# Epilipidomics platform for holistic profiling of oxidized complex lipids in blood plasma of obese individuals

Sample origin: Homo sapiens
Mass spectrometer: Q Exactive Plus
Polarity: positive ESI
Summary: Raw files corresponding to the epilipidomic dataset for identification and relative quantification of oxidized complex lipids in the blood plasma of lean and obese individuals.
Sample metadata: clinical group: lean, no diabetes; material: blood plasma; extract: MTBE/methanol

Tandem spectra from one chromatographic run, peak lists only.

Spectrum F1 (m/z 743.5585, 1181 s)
60.0816 [62] 67.0550 [22] 86.0970 [364] 87.1004 [61] 98.9845 [23] 124.9998 [186] 184.0732 [999] 185.0768 [129] 227.8943 [23]

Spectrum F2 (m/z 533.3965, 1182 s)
55.0187 [999] 56.0221 [110] 57.0708 [194] 71.0862 [45] 73.0291 [103] 87.0225 [41] 89.0060 [532] 90.0096 [47] 115.0214 [327] 116.0246 [78] 143.0161 [716] 144.0201 [204] 179.1066 [42] 248.1409 [87] 263.1639 [863] 281.1745 [115] 294.2113 [44] 304.7536 [51] 326.3408 [54] 427.3569 [40] 515.1954 [43]

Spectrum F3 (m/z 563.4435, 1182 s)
57.0065 [326] 57.0708 [999] 59.0153 [279] 59.0185 [356] 67.0550 [584] 69.0706 [412] 71.0862 [532] 81.0706 [354] 83.0871 [385] 95.0861 [648] 209.1179 [642] 526.0293 [336]

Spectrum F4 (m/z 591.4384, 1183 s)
57.0706 [432] 60.9923 [366] 81.0703 [493] 83.0861 [514] 95.0860 [999] 223.7418 [377]

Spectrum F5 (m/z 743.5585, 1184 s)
55.0551 [28] 60.0816 [70] 81.0706 [41] 86.0970 [351] 87.1003 [42] 98.9846 [38] 124.9996 [155] 148.9655 [30] 184.0733 [999] 185.0769 [187] 206.9380 [30] 227.9665 [57] 465.5002 [32] 592.3655 [33] 598.1771 [36] 642.6491 [37]

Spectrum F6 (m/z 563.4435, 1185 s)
57.0707 [999] 69.0705 [939] 95.0858 [578] 161.9184 [546] 351.3644 [571] 455.5294 [544] 469.3127 [568] 518.4633 [730]

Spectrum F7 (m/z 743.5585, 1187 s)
86.0970 [223] 124.9999 [188] 184.0733 [999] 185.0769 [110] 216.1187 [40] 227.7495 [47] 350.8035 [47] 474.1134 [48] 481.5713 [48]

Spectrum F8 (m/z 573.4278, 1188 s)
57.0707 [750] 63.9281 [454] 67.0549 [678] 74.0938 [496] 81.0704 [648] 83.0862 [614] 93.0702 [651] 95.0860 [999] 109.1017 [581]

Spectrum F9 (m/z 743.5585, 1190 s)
60.0816 [84] 86.0969 [177] 92.9898 [70] 95.8583 [62] 124.9998 [218] 126.9479 [53] 184.0732 [999] 185.0766 [143] 188.7899 [62] 227.9560 [129] 227.9769 [75] 248.7458 [66] 387.4451 [63] 490.5518 [61] 551.4232 [64] 691.6784 [71] 730.3431 [84]

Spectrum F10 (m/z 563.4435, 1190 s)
57.0705 [999] 76.0476 [657] 81.0705 [699] 83.0861 [860] 109.1019 [903] 209.1177 [994]

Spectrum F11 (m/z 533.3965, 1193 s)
55.0187 [290] 57.0707 [274] 73.0292 [146] 89.0060 [240] 143.0159 [200] 248.1392 [125] 263.1641 [999] 403.6600 [123] 449.5328 [139]

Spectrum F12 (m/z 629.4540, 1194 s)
87.9175 [746] 328.0918 [909] 352.1326 [998] 564.4487 [999]

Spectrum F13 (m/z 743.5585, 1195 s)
86.0969 [342] 101.0795 [62] 109.0348 [54] 114.0397 [64] 125.0002 [160] 184.0733 [999] 185.0773 [98] 229.7836 [71] 361.4392 [67] 527.2309 [70]

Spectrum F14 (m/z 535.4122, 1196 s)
55.0553 [453] 57.0708 [999] 67.0550 [609] 69.0707 [639] 71.0863 [838] 72.0114 [480] 83.0861 [822] 95.0860 [925] 106.0122 [463] 109.1016 [509] 124.0019 [485] 346.0546 [483] 400.4495 [461]

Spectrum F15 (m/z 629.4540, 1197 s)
57.0748 [891] 68.9161 [882] 95.0854 [804] 129.9378 [895] 196.0247 [999] 511.2675 [913]

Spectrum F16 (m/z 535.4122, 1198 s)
57.0708 [999] 69.0707 [774] 71.0862 [448] 83.0859 [715] 95.0855 [657] 109.1017 [676] 137.8463 [449] 167.0684 [639] 213.7651 [481]

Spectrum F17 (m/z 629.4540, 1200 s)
52.1612 [52] 52.4466 [67] 65.6160 [57] 66.3448 [50] 71.2902 [999] 97.7057 [227] 136.5740 [56] 335.6897 [55] 373.2816 [143]

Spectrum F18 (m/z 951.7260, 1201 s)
67.0553 [529] 78.0460 [303] 86.0971 [999] 95.0862 [532] 135.1179 [363] 146.9817 [848] 163.9749 [387] 227.2003 [565] 365.7390 [351] 460.1287 [356] 574.0325 [360] 613.8834 [370] 619.4745 [371] 925.7081 [386]

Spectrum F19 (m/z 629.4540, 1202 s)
81.0702 [373] 120.9821 [298] 324.2542 [354] 363.9193 [328] 373.2822 [999] 373.4585 [320]

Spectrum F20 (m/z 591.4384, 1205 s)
54.9571 [280] 55.0550 [316] 56.0266 [362] 57.0708 [555] 67.0552 [699] 69.0704 [713] 71.0860 [679] 71.9599 [354] 79.0548 [369] 81.0705 [870] 83.0861 [424] 93.0706 [651] 95.0859 [999] 107.0856 [313] 109.1012 [520] 137.0696 [372] 261.2189 [466]

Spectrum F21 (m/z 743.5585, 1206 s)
60.0817 [66] 70.0852 [48] 86.0970 [330] 125.0000 [145] 145.8164 [55] 184.0731 [999] 185.0770 [159] 186.2235 [69] 227.9594 [75] 227.9786 [102] 330.8734 [60] 357.2028 [135] 375.2117 [103] 534.9178 [62]

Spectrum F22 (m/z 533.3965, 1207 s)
55.0188 [999] 57.0708 [460] 57.0870 [251] 73.0289 [324] 89.0062 [380] 110.0974 [280] 143.0160 [417] 263.1632 [858]

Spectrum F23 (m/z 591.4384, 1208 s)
57.0706 [570] 69.0707 [872] 81.0705 [999] 85.1018 [526] 88.0169 [481] 92.0250 [528] 95.0860 [836] 543.7829 [629]

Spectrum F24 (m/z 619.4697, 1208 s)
51.7628 [47] 68.1759 [61] 71.2937 [999] 85.7043 [55] 88.4460 [54] 97.7038 [168] 161.6788 [46] 408.6421 [52] 613.0876 [51]

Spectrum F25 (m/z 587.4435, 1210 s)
54.9361 [887] 94.8728 [828] 115.9846 [820] 170.1250 [846] 190.1700 [857] 316.3541 [999]

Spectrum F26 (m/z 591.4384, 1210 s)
53.9072 [391] 69.0707 [764] 71.0863 [779] 81.0706 [725] 81.8810 [426] 83.0861 [555] 95.0861 [999] 395.0647 [513] 435.0099 [498] 558.8852 [519]

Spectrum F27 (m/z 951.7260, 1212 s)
86.0971 [999] 93.0702 [371] 95.0861 [400] 138.0530 [373] 146.9819 [699] 311.7757 [370] 560.1434 [454] 656.4432 [417] 659.4896 [458] 702.4873 [420]

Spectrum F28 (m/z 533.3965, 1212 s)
55.0188 [999] 57.0707 [565] 89.0057 [334] 143.0160 [446] 218.8498 [297] 263.1635 [986]

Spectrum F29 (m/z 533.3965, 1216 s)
55.0187 [853] 57.0706 [511] 89.0061 [482] 143.0158 [431] 206.9154 [394] 213.0165 [379] 263.1637 [999]

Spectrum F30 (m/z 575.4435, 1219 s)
54.2766 [45] 56.5038 [55] 66.5869 [49] 71.3404 [999] 73.6126 [48] 81.0705 [105] 83.2276 [43] 95.8080 [53] 97.7081 [187] 111.3294 [52] 140.0553 [48] 141.2591 [52] 147.1164 [92] 182.2608 [55] 294.4715 [62]

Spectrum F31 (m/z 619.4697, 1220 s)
57.0706 [859] 68.9904 [740] 81.0706 [956] 83.0858 [675] 243.9231 [861] 534.2546 [886] 563.3419 [999]

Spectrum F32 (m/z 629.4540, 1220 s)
50.4059 [55] 51.1007 [48] 52.8924 [51] 64.4744 [53] 70.1516 [55] 71.2921 [999] 72.2598 [53] 87.7934 [50] 97.7027 [120] 97.7092 [125] 116.9026 [64] 167.2340 [53]

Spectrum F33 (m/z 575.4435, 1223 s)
97.1014 [638] 177.0027 [733] 207.0993 [999] 298.8303 [662] 417.0175 [800]

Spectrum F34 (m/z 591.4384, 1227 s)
57.0705 [713] 71.0862 [999] 74.9565 [573] 81.0704 [852] 83.0860 [987] 89.0604 [696] 226.0791 [681] 363.9514 [700] 470.9284 [679] 492.9708 [846]

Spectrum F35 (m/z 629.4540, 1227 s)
217.2328 [992] 320.7788 [920] 448.9818 [999] 539.0068 [978]

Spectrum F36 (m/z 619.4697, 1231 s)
75.9347 [854] 171.8338 [851] 242.7327 [840] 355.2180 [859] 509.1916 [999]

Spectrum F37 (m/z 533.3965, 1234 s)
53.0582 [291] 55.0188 [480] 57.0707 [460] 73.0291 [342] 89.0064 [338] 118.9512 [319] 141.8919 [308] 263.1637 [999] 301.0965 [313]

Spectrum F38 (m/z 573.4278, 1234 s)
52.9540 [724] 81.0707 [998] 95.0859 [999] 507.6817 [711]

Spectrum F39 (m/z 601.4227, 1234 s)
65.9684 [473] 81.0709 [657] 89.0603 [999] 109.1013 [636] 109.9521 [454] 162.9749 [519] 187.1345 [536] 227.1684 [599] 393.6700 [600] 442.6862 [518]

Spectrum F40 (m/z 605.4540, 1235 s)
52.9357 [329] 55.0551 [576] 57.0707 [883] 62.9076 [302] 67.0549 [552] 69.0708 [984] 71.0863 [329] 81.0705 [999] 83.0860 [495] 95.0861 [763] 201.7937 [290] 237.1094 [857]

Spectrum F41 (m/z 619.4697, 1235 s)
50.6478 [55] 50.6536 [58] 61.8398 [54] 68.6637 [56] 71.2907 [165] 71.2950 [999] 97.7068 [260] 155.2036 [68] 232.5865 [66] 577.0596 [60]

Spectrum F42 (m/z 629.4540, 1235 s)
67.0552 [969] 88.8981 [832] 89.0601 [989] 247.0408 [999] 300.7938 [823] 417.3240 [864] 526.1771 [838] 551.0032 [873]

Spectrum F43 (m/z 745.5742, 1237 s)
60.0816 [56] 86.0970 [271] 87.1003 [23] 125.0000 [169] 184.0733 [999] 185.0768 [84]

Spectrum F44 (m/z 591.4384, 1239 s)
69.0704 [554] 81.0703 [999] 95.0863 [734] 109.1011 [505] 521.2438 [476]

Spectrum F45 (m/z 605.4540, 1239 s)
69.0707 [999] 71.0863 [601] 73.0037 [415] 81.0706 [694] 85.1020 [490] 95.0863 [485] 237.1098 [977] 258.8365 [500] 321.1607 [454] 442.1135 [533] 545.1212 [476] 593.8114 [514]

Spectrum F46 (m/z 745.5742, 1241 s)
60.0817 [65] 81.0706 [26] 86.0970 [265] 87.1003 [22] 104.1073 [21] 124.9999 [170] 184.0733 [999] 185.0768 [106]

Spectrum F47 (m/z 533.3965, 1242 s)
55.0188 [563] 57.0708 [425] 263.1639 [999]

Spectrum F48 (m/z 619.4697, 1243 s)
56.0375 [587] 81.0707 [999] 95.0860 [960] 177.8379 [606] 232.8737 [709] 272.1774 [651] 343.0668 [681] 374.2965 [763] 380.3955 [726] 455.4378 [696] 538.0386 [702] 574.3441 [719]

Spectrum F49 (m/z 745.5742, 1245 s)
60.0817 [72] 67.0551 [26] 81.0705 [33] 83.0864 [25] 86.0971 [292] 87.1002 [32] 95.0861 [35] 125.0001 [160] 184.0733 [999] 185.0771 [82] 376.2166 [23] 377.2243 [34]

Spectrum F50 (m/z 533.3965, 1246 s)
55.0188 [817] 80.9476 [327] 185.9616 [385] 222.2200 [360] 239.0902 [343] 263.1642 [999]

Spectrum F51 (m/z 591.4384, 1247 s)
54.0659 [440] 57.0707 [999] 71.0863 [638] 81.0704 [659] 83.0862 [591] 95.0862 [522] 125.9880 [478] 491.8847 [501] 548.9961 [505]
